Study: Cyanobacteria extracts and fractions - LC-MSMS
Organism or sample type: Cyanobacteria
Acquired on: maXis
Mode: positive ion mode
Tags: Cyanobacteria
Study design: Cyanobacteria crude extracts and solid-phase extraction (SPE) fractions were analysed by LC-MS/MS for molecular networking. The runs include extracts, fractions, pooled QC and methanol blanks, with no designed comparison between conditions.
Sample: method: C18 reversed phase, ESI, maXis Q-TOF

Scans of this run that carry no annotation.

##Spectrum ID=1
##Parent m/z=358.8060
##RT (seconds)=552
m/z|rel_int
80.9179|93
82.9158|57
145.0790|55
149.0343|59
184.8692|97
190.8845|53
191.8915|51
357.1933|100

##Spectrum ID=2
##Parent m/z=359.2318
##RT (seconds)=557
m/z|rel_int
158.9425|6
184.8701|19
357.1898|10
359.2317|100

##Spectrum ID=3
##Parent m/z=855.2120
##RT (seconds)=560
m/z|rel_int
190.8831|5
204.0431|5
216.9029|6
218.9067|4
223.0474|10
226.9348|11
284.9999|4
299.0491|13
355.0576|18
356.0644|8
357.0609|9
359.0326|5
360.0173|5
361.0206|6
372.0906|5
373.0886|4
432.0748|5
855.2111|100

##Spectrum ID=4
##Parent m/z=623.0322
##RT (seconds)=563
m/z|rel_int
289.9306|4
290.9172|4
331.9441|10
351.9528|7
373.9549|4
391.9684|4
393.9630|19
395.9607|6
413.9699|13
415.9647|12
455.9816|18
457.9806|7
475.9894|20
477.9840|40
540.0042|86
541.0086|9
558.0146|29
623.0308|100

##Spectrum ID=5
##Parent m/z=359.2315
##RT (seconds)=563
m/z|rel_int
80.9187|10
158.9440|7
184.8708|12
190.8837|10
341.2003|9
357.1915|13
357.2385|6
359.2317|100

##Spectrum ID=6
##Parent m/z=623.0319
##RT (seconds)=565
m/z|rel_int
289.9311|7
331.9443|8
351.9507|7
373.9558|4
393.9649|19
395.9627|4
413.9706|11
415.9649|11
455.9819|16
475.9886|21
477.9856|41
478.9881|4
540.0040|83
541.0036|6
558.0138|25
623.0319|100

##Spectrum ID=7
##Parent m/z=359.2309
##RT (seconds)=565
m/z|rel_int
80.9193|5
158.9418|5
162.9763|6
184.8724|10
190.8812|5
226.9365|6
357.1930|11
359.2307|100

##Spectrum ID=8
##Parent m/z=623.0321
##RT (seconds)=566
m/z|rel_int
290.9161|4
331.9429|9
333.9384|4
351.9501|5
393.9627|15
413.9699|8
415.9642|9
455.9828|14
457.9767|6
475.9879|13
477.9841|27
478.9918|4
540.0046|82
541.0077|8
558.0133|23
623.0314|100

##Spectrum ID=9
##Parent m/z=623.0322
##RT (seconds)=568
m/z|rel_int
287.9357|5
289.9338|6
329.9464|4
331.9436|11
333.9428|4
351.9516|7
373.9542|5
393.9632|22
413.9722|16
415.9664|12
455.9793|12
457.9783|5
475.9899|18
477.9856|31
540.0061|88
541.0089|10
558.0170|27
623.0308|100

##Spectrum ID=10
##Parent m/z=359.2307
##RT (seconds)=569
m/z|rel_int
159.1003|5
184.8717|18
191.0852|6
357.1940|23
359.2311|100

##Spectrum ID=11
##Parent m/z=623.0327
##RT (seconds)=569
m/z|rel_int
125.9679|4
289.9327|6
290.9139|6
291.9282|4
331.9454|10
351.9540|6
393.9642|20
413.9715|16
415.9664|12
455.9823|15
457.9765|4
475.9886|20
477.9856|36
540.0050|95
541.0095|10
558.0151|31
623.0309|100

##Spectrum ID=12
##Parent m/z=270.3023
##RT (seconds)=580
m/z|rel_int
102.1018|8
142.1352|6
148.0629|4
186.2032|24
201.0571|5
226.2356|12
227.2414|7
270.3034|100

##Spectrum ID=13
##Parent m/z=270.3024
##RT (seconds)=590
m/z|rel_int
102.0993|4
184.1863|5
186.2031|41
226.2368|15
227.2377|6
270.3015|100

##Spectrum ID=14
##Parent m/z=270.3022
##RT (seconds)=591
m/z|rel_int
102.1020|5
186.2019|30
187.2023|5
226.2357|5
227.2406|5
270.3017|100

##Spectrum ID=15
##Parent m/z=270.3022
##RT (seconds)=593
m/z|rel_int
83.0546|4
102.1001|3
148.0676|4
184.1861|7
186.2028|34
187.2076|5
226.2371|17
270.3019|100

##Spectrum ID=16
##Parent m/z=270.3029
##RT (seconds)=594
m/z|rel_int
86.0649|3
186.2015|31
226.2375|15
227.2422|3
254.2312|3
268.2525|4
270.3013|100

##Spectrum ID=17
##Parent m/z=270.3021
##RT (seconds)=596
m/z|rel_int
69.0379|3
148.0666|5
158.1659|3
186.2019|35
187.2071|5
226.2356|11
227.2381|7
270.3027|100

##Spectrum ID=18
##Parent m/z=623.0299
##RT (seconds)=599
m/z|rel_int
158.9422|8
216.9060|6
226.9357|9
245.9224|6
331.9434|16
351.9542|8
393.9637|19
413.9730|16
415.9686|18
455.9823|12
457.9837|7
475.9938|23
477.9849|34
478.9831|5
540.0060|94
541.0070|11
558.0186|27
623.0317|100

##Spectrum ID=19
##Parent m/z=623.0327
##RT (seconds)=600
m/z|rel_int
158.9411|11
216.9044|9
226.9345|8
287.9331|5
289.9295|6
331.9463|14
351.9601|6
393.9643|19
395.9584|5
413.9692|9
415.9661|11
455.9817|20
475.9918|21
477.9848|29
540.0042|88
558.0163|20
602.0225|6
623.0325|100

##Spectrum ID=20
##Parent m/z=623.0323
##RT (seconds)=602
m/z|rel_int
158.9413|15
216.9060|18
226.9356|16
331.9417|8
351.9509|12
353.9482|9
393.9646|19
395.9629|9
413.9730|12
415.9682|10
455.9864|11
475.9838|9
477.9858|40
478.9839|11
540.0041|100
541.0052|13
558.0144|35
623.0332|94

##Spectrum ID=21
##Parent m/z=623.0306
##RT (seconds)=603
m/z|rel_int
90.9485|7
158.9429|16
216.9069|13
226.9334|14
289.9330|12
331.9424|6
333.9355|8
352.9362|7
391.9673|7
393.9636|15
413.9678|13
415.9644|9
455.9844|18
475.9908|23
477.9837|42
540.0025|86
558.0152|26
623.0322|100

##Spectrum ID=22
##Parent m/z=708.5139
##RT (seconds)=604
m/z|rel_int
158.9436|5
200.9358|12
216.9062|3
226.9371|7
336.9134|3
439.1970|14
495.2632|76
496.2653|20
497.2696|4
551.3282|100
552.3329|42
553.3296|7
607.3923|84
608.3936|36
609.3958|8
663.4537|83
664.4579|39
665.4594|5

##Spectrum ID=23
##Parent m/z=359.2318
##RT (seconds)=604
m/z|rel_int
90.9477|5
116.9663|5
132.9649|7
158.9425|20
357.2010|10
359.2309|100

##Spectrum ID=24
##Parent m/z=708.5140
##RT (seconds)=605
m/z|rel_int
200.9329|4
383.1353|3
437.1909|2
439.1976|16
440.2010|5
495.2633|85
496.2652|33
497.2680|5
551.3267|92
552.3314|40
553.3345|6
607.3911|100
608.3959|41
609.3973|8
610.4023|2
663.4546|72
664.4565|27
665.4576|9

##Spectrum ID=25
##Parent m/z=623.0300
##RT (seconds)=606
m/z|rel_int
90.9490|8
158.9446|8
216.9059|13
226.9350|15
274.9198|6
292.9105|5
329.9462|5
373.9572|7
393.9615|19
413.9730|10
415.9635|10
455.9836|16
475.9878|20
477.9868|28
540.0042|90
540.9993|9
558.0146|25
623.0322|100

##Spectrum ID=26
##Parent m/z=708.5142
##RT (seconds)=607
m/z|rel_int
439.1976|13
440.2007|4
495.2632|80
496.2663|23
497.2684|5
551.3263|100
552.3289|35
553.3315|6
607.3917|92
608.3948|42
609.3983|9
663.4544|73
664.4583|37
665.4626|9

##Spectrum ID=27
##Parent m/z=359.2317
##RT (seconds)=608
m/z|rel_int
90.9487|28
158.9420|13
221.0167|4
226.9339|5
357.1940|5
359.2323|100

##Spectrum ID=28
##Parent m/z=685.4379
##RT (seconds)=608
m/z|rel_int
685.4373|100

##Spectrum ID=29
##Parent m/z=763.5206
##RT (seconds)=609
m/z|rel_int
90.9481|5
97.0486|2
101.0435|100
102.0463|9
102.1012|9
158.9432|15
204.0411|2
216.9072|6
218.9048|3
226.9358|32
227.9349|2
294.9229|5
309.0012|3
352.8902|5
353.8969|2
559.5189|4
625.2718|3

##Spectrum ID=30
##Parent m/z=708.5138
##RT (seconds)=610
m/z|rel_int
158.9454|4
200.9343|9
226.9364|6
383.1309|4
439.1982|14
440.1992|4
495.2639|95
496.2673|28
497.2665|6
551.3256|100
552.3323|41
553.3370|7
607.3891|86
608.3941|35
609.3901|7
663.4525|67
664.4604|34
665.4592|9

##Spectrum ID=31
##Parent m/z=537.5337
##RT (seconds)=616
m/z|rel_int
281.2832|17
282.2674|100
283.2704|25
299.2948|22
300.2973|5
537.5341|3

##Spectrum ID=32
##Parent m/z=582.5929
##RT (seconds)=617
m/z|rel_int
158.9433|3
226.9352|4
281.2834|30
282.2677|100
283.2696|20
299.2936|43
300.2956|8
537.5323|13
538.5378|7

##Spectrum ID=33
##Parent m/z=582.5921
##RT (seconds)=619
m/z|rel_int
90.9489|5
132.9628|2
158.9409|5
226.9358|8
242.9140|3
243.9246|3
244.9869|2
281.2823|29
282.2670|100
283.2730|27
284.2776|3
299.2942|63
300.3011|7
310.0032|2
537.5327|12
538.5336|7
579.3427|2
580.3564|2

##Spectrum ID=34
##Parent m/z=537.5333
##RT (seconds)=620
m/z|rel_int
90.9462|4
132.9632|4
200.9354|10
204.0416|2
281.2812|12
282.2672|100
283.2711|25
284.2735|4
299.2931|21
300.2970|7
535.3243|4
537.5334|3

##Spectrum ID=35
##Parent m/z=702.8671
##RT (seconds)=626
m/z|rel_int
90.9469|9
132.9614|3
158.9434|41
226.9350|100
230.9704|3
294.9264|11
296.9778|5
362.9159|18
363.1786|3
430.9108|5
439.2071|4
497.0088|3

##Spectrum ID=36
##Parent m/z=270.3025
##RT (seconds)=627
m/z|rel_int
184.1876|5
186.2011|48
187.2073|3
204.0435|3
226.2361|16
268.2447|3
270.3030|100

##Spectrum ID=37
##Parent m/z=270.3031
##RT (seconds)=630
m/z|rel_int
134.9770|3
186.2025|38
187.2070|6
226.2361|14
227.2412|4
270.3025|100

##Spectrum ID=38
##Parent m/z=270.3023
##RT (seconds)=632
m/z|rel_int
102.0995|3
111.0885|3
132.9616|3
148.0650|3
186.2023|26
187.2082|5
204.0475|5
226.2355|20
268.2496|4
270.3027|100

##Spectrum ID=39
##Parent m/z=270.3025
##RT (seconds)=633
m/z|rel_int
83.0560|3
102.1000|4
114.1042|3
133.9947|3
184.1867|4
186.2024|29
187.2063|8
204.0455|3
226.2333|11
227.2411|4
268.2534|3
270.3032|100

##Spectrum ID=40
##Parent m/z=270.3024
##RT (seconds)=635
m/z|rel_int
102.0996|2
142.1376|2
184.1876|3
186.2032|31
187.2069|5
226.2392|11
227.2374|3
270.3023|100

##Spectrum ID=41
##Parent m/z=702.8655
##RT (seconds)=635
m/z|rel_int
90.9491|14
158.9418|39
226.9351|100
227.9401|7
230.9648|3
294.9267|15
362.9126|13
430.9057|5
433.0008|3
527.8116|3
551.3300|6
634.1523|3

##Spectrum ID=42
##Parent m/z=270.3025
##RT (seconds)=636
m/z|rel_int
102.1014|4
134.9871|2
148.0620|2
184.1817|3
186.2028|36
187.2056|2
204.0436|2
226.2368|15
227.2355|2
268.2544|2
270.3019|100

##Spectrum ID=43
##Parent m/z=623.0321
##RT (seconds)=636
m/z|rel_int
158.9420|15
216.9072|7
226.9342|21
269.9225|11
329.9461|6
331.9489|12
351.9548|6
393.9611|17
413.9750|6
415.9692|10
455.9812|15
457.9786|8
475.9886|30
477.9830|35
540.0046|81
541.0057|13
558.0128|38
623.0305|100

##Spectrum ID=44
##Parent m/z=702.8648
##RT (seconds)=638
m/z|rel_int
90.9481|5
156.9644|3
158.9424|29
226.9353|100
227.9383|7
294.9260|8
362.9179|13
363.9230|3
397.0265|2
427.2012|3
430.9067|4
495.2661|4
551.3220|4
607.3902|3

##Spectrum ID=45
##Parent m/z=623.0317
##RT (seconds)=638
m/z|rel_int
158.9427|13
216.9062|9
226.9362|11
288.9225|4
351.9555|5
353.9500|4
393.9638|13
413.9706|9
415.9626|10
455.9884|16
457.9826|6
475.9918|10
477.9824|27
540.0038|86
541.0128|8
558.0184|21
559.0028|4
623.0281|100

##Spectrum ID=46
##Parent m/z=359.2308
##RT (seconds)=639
m/z|rel_int
90.9482|43
102.9853|5
133.0809|6
158.9411|27
185.1151|5
223.1322|5
226.9338|6
357.1964|16
359.2302|100

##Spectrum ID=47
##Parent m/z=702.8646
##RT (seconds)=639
m/z|rel_int
64.9452|3
90.9483|5
158.9416|24
226.9350|100
294.9243|6
294.9568|3
362.9178|15
368.9727|2
430.9086|10
500.9974|2

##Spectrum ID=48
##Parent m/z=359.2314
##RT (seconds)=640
m/z|rel_int
90.9482|38
158.9415|19
176.9586|4
204.0385|4
217.0314|4
226.9355|6
357.1923|13
359.2313|100

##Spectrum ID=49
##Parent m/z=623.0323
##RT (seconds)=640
m/z|rel_int
90.9488|7
158.9430|20
216.9065|10
226.9374|18
287.9393|9
289.9362|7
331.9437|10
373.9575|5
393.9631|17
413.9704|14
415.9668|11
455.9755|17
475.9916|13
477.9838|26
540.0035|78
541.0073|12
558.0198|21
623.0307|100

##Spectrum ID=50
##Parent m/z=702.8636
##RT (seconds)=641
m/z|rel_int
90.9472|14
158.9430|36
226.9351|100
227.9359|3
294.9255|12
296.9792|3
362.9171|14
399.1028|3
430.9103|6
495.2620|4
551.3353|3
571.0359|2
633.1510|3

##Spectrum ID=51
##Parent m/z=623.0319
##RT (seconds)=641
m/z|rel_int
158.9406|10
216.9059|9
226.9353|8
287.9327|6
331.9450|12
351.9581|8
353.9429|7
393.9628|20
413.9682|14
415.9657|13
455.9807|13
457.9832|9
475.9913|23
477.9837|23
540.0045|86
541.0109|8
558.0140|25
623.0311|100

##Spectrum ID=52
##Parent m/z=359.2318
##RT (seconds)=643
m/z|rel_int
90.9487|29
158.9436|26
226.9339|18
357.1592|6
357.1954|16
359.2323|100

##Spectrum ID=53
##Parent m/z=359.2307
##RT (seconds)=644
m/z|rel_int
90.9475|42
158.9426|35
226.9362|6
357.1963|10
359.2318|100

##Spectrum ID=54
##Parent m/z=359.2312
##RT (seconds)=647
m/z|rel_int
90.9487|23
156.9690|4
158.9415|24
226.9341|7
359.2305|100

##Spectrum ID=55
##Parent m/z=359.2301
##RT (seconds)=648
m/z|rel_int
64.9478|5
90.9473|45
126.9355|5
156.9631|5
158.9438|29
226.9368|7
357.1538|4
357.1956|11
359.2305|100

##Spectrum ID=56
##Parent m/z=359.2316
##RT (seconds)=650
m/z|rel_int
90.9482|40
158.9434|13
222.9642|6
226.9320|14
357.1923|10
357.2509|6
359.2313|100

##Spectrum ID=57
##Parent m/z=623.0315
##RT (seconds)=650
m/z|rel_int
146.9851|7
158.9426|9
226.9338|20
331.9432|11
351.9518|9
393.9645|17
413.9695|22
415.9606|10
455.9816|18
457.9759|10
475.9890|29
477.9853|22
478.9752|5
540.0029|97
541.0158|11
558.0136|23
606.3860|6
623.0301|100

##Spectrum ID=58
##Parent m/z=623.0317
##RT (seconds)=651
m/z|rel_int
90.9463|6
158.9397|6
216.9017|9
226.9357|12
269.9243|6
331.9442|9
351.9543|9
393.9623|20
413.9710|18
415.9753|7
455.9839|17
475.9892|14
477.9813|40
540.0063|99
541.0108|11
558.0176|33
621.4142|6
623.0306|100

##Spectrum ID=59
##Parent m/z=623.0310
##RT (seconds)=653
m/z|rel_int
158.9427|9
206.9526|4
216.9055|8
226.9328|8
331.9396|6
393.9610|13
413.9695|16
415.9649|12
455.9802|15
475.9869|10
477.9841|28
478.9879|5
540.0054|86
541.0101|8
558.0135|20
559.0193|4
621.4220|5
623.0327|100

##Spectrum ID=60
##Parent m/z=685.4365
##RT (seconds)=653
m/z|rel_int
90.9477|6
158.9418|5
184.8689|3
226.9337|16
276.9343|6
446.9809|4
682.5831|5
683.4287|4
685.4359|100

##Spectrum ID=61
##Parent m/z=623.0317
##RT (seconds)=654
m/z|rel_int
216.9073|8
226.9381|14
290.9165|6
292.9096|9
331.9403|10
351.9529|14
353.9487|7
393.9659|14
413.9741|8
415.9645|10
455.9840|16
475.9880|19
477.9810|30
540.0023|77
541.0058|6
558.0148|35
620.4503|4
623.0325|100

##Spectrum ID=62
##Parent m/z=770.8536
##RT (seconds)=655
m/z|rel_int
90.9485|11
158.9426|19
207.0820|3
226.9367|100
292.9647|5
294.9286|10
320.8544|3
362.9165|21
430.9056|11
498.8970|4
530.6661|4
567.2002|3
633.1554|5
636.1550|3
756.6105|7

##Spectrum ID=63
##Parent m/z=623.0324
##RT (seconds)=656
m/z|rel_int
90.9474|7
158.9427|22
200.9363|6
216.9056|7
226.9358|14
289.9329|7
331.9466|10
393.9646|17
413.9707|12
415.9684|17
455.9844|22
475.9894|12
476.9952|6
477.9858|48
540.0044|92
541.0167|8
558.0154|26
623.0325|100

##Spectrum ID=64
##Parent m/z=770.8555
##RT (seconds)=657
m/z|rel_int
90.9479|15
158.9422|40
159.9458|4
200.9357|6
226.9358|100
227.9385|6
289.1397|5
292.9501|6
294.9277|21
362.9193|26
363.9225|6
430.9087|19
437.1864|7
498.9002|6
633.1450|6
634.1451|6
635.1512|4
768.7416|9

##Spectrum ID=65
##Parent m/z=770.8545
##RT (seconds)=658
m/z|rel_int
90.9479|5
158.9421|20
192.9314|3
200.9368|3
226.9353|100
227.9356|7
228.9395|4
243.9254|4
294.9220|6
295.0794|3
361.1113|5
362.9183|17
430.9050|12
431.9153|3
633.1454|5

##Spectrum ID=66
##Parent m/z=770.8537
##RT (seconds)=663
m/z|rel_int
90.9482|4
158.9432|30
200.9319|4
226.9351|100
227.9426|4
294.9244|15
362.9192|29
430.9121|5
565.0024|3
633.1495|5
634.1560|3
768.7641|5

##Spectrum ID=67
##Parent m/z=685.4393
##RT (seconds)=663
m/z|rel_int
158.9417|9
226.9346|22
411.1774|4
683.4464|5
685.4365|100

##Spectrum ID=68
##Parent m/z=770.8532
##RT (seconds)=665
m/z|rel_int
158.9429|23
200.9315|4
204.0543|5
226.9354|100
292.9511|5
294.9286|10
362.9211|18
430.9067|6
498.9042|5
633.1564|4
634.1590|3
768.7462|4

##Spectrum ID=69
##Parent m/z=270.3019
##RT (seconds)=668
m/z|rel_int
83.0549|3
102.0993|4
132.9644|3
186.2027|27
187.2072|5
204.0451|3
226.2387|13
227.2414|7
270.3022|100

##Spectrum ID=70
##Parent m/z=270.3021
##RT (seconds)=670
m/z|rel_int
102.1010|4
132.9648|3
134.9783|3
186.2025|32
226.2368|16
227.2464|4
270.3024|100

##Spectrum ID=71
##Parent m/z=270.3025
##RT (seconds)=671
m/z|rel_int
83.0563|4
184.1874|5
186.2017|41
187.2044|5
226.2352|21
227.2419|3
270.3031|100

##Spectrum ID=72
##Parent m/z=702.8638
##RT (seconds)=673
m/z|rel_int
90.9478|16
158.9427|42
226.9355|100
227.9393|6
294.9273|5
362.9204|16
430.9045|4
495.2601|5
700.5383|4

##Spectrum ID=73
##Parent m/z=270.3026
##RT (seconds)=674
m/z|rel_int
102.1011|3
186.2031|24
204.0440|7
226.2398|22
227.2368|3
268.2435|3
270.3023|100

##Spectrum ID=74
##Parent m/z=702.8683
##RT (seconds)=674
m/z|rel_int
90.9473|10
158.9427|45
226.9355|100
227.9363|6
292.9495|6
294.9253|6
362.9157|11
430.9050|8
551.3167|3
